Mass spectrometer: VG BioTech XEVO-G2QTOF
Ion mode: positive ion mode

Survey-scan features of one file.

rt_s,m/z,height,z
337,661.395,1.0e3,1
337,453.256,7.3e2,-
337,707.352,8.5e2,1
337,643.279,6.6e2,-
337,301.217,7.4e2,-
337,467.247,1.6e3,-
337,643.264,1.2e3,-
337,1121.516,6.5e2,-
338,467.229,1.5e3,-
338,706.344,1.2e3,-
338,425.306,6.3e2,-
338,149.133,7.5e2,-
338,575.272,6.6e2,-
338,504.260,8.5e2,-
338,478.262,7.1e2,-
338,592.287,6.9e2,-
338,449.230,9.9e2,-
338,551.283,9.4e2,-
338,255.208,6.7e2,-
339,451.255,7.7e2,-
339,1071.500,7.5e2,-
339,551.290,7.1e2,1
339,423.288,1.5e3,-
339,471.271,1.2e3,-
339,575.288,1.2e3,-
339,565.214,9.5e2,-
339,719.332,7.8e2,-
339,504.268,6.7e2,-
339,435.253,1.5e3,-
339,405.283,1.0e3,-
339,703.331,8.0e2,-
339,594.240,7.2e2,-
339,233.190,1.0e3,-
339,201.167,6.7e2,-
339,483.309,8.3e2,-
340,499.253,7.2e2,-
340,221.190,1.3e3,-
340,425.308,1.1e3,-
340,443.322,8.9e2,-
340,391.124,7.0e2,-
340,255.212,7.8e2,-
340,277.217,1.3e3,1
340,205.072,1.1e3,-
340,625.248,1.3e3,-
340,576.297,1.0e3,1
340,127.039,8.7e2,-
340,1235.574,1.0e3,1
340,187.061,9.3e2,-
340,405.283,7.7e2,-
341,533.222,1.8e3,1
341,594.309,2.1e3,1
341,111.020,9.4e2,-
341,723.354,9.2e2,-
341,408.296,6.9e2,-
341,444.316,6.3e2,-
341,425.305,1.6e3,-
341,158.962,7.7e2,-
341,535.231,8.6e2,-
341,188.201,8.2e2,-
341,533.230,7.8e2,-
341,467.317,7.0e2,-
341,423.301,6.9e2,-
341,703.328,1.5e3,-
341,533.223,1.4e3,-
341,1103.487,1.2e3,-
341,435.259,7.5e2,-
341,541.221,7.4e2,-
342,407.294,1.8e3,1
342,549.329,9.4e2,-
342,365.142,7.7e2,-
342,546.304,7.1e2,-
342,520.291,1.6e3,-
342,1008.550,9.4e2,-
342,704.328,7.2e2,-
342,435.252,6.4e2,-
342,431.227,6.5e2,-
342,219.176,6.5e2,-
342,535.238,1.3e3,-
342,587.332,7.0e2,-
342,1104.500,6.7e2,-
342,784.419,1.2e3,-
342,703.314,8.0e2,-
342,1235.559,6.5e2,-
342,549.322,1.2e3,1
342,987.498,9.7e2,-
342,988.513,8.2e2,-
342,431.216,7.7e2,-
342,653.320,6.3e2,-
342,990.526,1.6e3,-
342,425.294,1.4e3,-
342,281.153,1.2e3,-
342,969.496,8.4e2,1
343,1088.482,9.5e2,-
343,433.241,9.1e2,-
343,987.516,8.9e2,-
343,533.216,7.3e2,-
343,425.310,1.0e3,-
343,1252.643,8.0e2,1
343,251.182,7.8e2,-
343,785.402,6.2e2,-
343,703.333,1.5e3,-
343,690.356,1.4e3,1
343,317.178,1.2e3,-
343,283.170,8.9e2,-
343,991.531,7.4e2,-
343,519.333,7.2e2,-
343,452.256,7.0e2,-
343,722.356,6.6e2,-
343,1269.640,2.2e3,1
343,805.340,1.6e3,-
343,689.366,1.6e3,-
343,1252.622,8.3e2,1
343,407.301,7.3e2,-
343,171.101,7.1e2,-
343,749.373,1.7e3,-
343,425.303,1.5e3,-
343,501.322,1.3e3,-
343,273.222,1.0e3,1
343,253.196,9.6e2,-
343,520.281,6.5e2,-
343,671.343,2.1e3,-
343,1008.526,1.8e3,-
343,255.212,1.7e3,1
343,459.308,1.0e3,-
343,549.329,9.0e2,-
345,703.324,1.5e3,1
345,1352.605,1.2e3,-
345,1351.635,7.3e2,-
345,806.346,6.7e2,1
345,452.249,9.9e2,-
345,231.051,8.0e2,-
345,502.322,6.5e2,-
345,470.263,1.1e3,-
345,602.311,6.7e2,-
345,416.242,6.7e2,-
345,989.510,6.5e2,-
345,551.284,9.2e2,-
345,501.314,6.2e2,-
346,1089.508,6.3e2,-
346,1000.214,1.2e3,3
346,576.299,6.6e2,-
346,459.311,8.9e2,-
346,590.280,2.0e3,-
346,249.187,1.7e3,-
346,267.175,7.4e2,-
346,1001.216,9.0e2,-
346,1000.884,1.5e3,-
346,549.211,1.4e3,-
346,583.219,8.7e2,-
346,576.305,6.3e2,-
346,1352.595,6.7e2,-
346,203.180,2.1e3,1
346,249.185,1.8e3,-
346,175.149,8.6e2,-
347,463.267,1.1e3,-
347,467.237,1.1e3,-
347,487.278,1.1e3,-
347,269.228,9.9e2,-
347,708.364,6.6e2,-
347,127.041,6.6e2,-
347,416.236,6.9e2,-
347,171.100,9.5e2,-
347,1090.528,1.6e3,-
347,465.229,9.9e2,1
347,1352.625,9.5e2,-
347,149.134,7.2e2,-
347,1055.502,7.5e2,-
347,1085.476,7.1e2,-
347,143.108,6.8e2,-
347,217.196,2.2e3,-
347,171.104,6.8e2,-
347,201.165,1.1e3,-
347,434.244,9.5e2,-
347,1133.477,8.3e2,-
347,127.113,6.3e2,-
347,485.247,1.0e3,-
348,1017.465,2.0e3,-
348,382.146,7.3e2,-
348,612.286,7.2e2,-
348,287.238,1.8e3,-
348,235.207,1.7e3,1
348,305.249,1.3e3,1
348,602.265,8.9e2,-
348,534.213,7.7e2,-
348,424.300,7.7e2,-
348,147.116,7.4e2,-
348,1085.498,7.3e2,-
348,267.172,6.9e2,-
348,1351.599,1.2e3,-
348,999.470,8.7e2,-
348,1333.594,7.3e2,1
348,1086.468,6.8e2,-
348,765.369,2.0e3,1
348,269.227,1.3e3,-
348,440.288,1.2e3,-
348,149.131,6.6e2,-
348,1350.587,9.7e2,-
348,471.273,8.6e2,-
348,513.194,2.0e3,-
348,999.451,1.4e3,-
